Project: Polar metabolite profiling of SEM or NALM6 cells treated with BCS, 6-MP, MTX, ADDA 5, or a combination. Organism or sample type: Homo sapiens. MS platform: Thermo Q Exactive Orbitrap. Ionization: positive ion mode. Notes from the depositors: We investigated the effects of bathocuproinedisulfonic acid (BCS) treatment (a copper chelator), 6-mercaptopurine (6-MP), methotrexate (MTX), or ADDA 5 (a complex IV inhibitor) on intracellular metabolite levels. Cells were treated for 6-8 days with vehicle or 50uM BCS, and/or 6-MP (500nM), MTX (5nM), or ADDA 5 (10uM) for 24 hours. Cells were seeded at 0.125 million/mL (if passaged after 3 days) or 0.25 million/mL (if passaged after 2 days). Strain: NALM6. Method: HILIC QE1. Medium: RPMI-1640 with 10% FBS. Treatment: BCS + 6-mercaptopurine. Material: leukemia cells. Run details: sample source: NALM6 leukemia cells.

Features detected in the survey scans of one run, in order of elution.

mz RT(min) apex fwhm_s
334.112 3.13 4.2e5 19
354.129 3.13 3.6e5 13
342.129 3.13 3.6e5 19
232.154 3.13 3.6e5 11
187.071 3.13 2.5e5 8
256.129 3.13 2.4e5 24
240.086 3.13 2.4e5 25
317.097 3.13 2.3e5 44
124.059 3.13 2.0e5 13
338.157 3.13 1.9e5 16
873.921 3.16 9.2e5 17
594.041 3.16 7.7e5 24
846.904 3.16 5.3e5 16
344.097 3.16 3.2e5 25
350.157 3.16 3.0e5 38
184.084 3.16 3.0e5 35
362.157 3.16 2.8e5 52
440.055 3.16 2.7e5 25
97.076 3.16 2.6e5 8
378.169 3.16 2.6e5 13
228.086 3.16 2.3e5 38
122.079 3.16 2.2e5 14
150.102 3.16 2.1e5 16
279.108 3.16 1.7e5 11
256.967 3.16 1.4e5 29
91.723 3.18 1.6e5 46
158.096 3.18 1.6e5 11
185.081 3.21 9.4e5 19
193.077 3.21 6.3e5 11
166.103 3.21 5.5e5 33
185.105 3.21 4.4e5 13
227.048 3.21 3.9e5 76
419.112 3.21 2.3e5 71
303.070 3.21 2.2e5 13
381.171 3.21 2.0e5 13
211.088 3.24 5.9e5 16
154.073 3.24 4.5e5 17
279.158 3.24 2.7e5 116
217.081 3.24 2.2e5 8
126.087 3.24 2.0e5 25
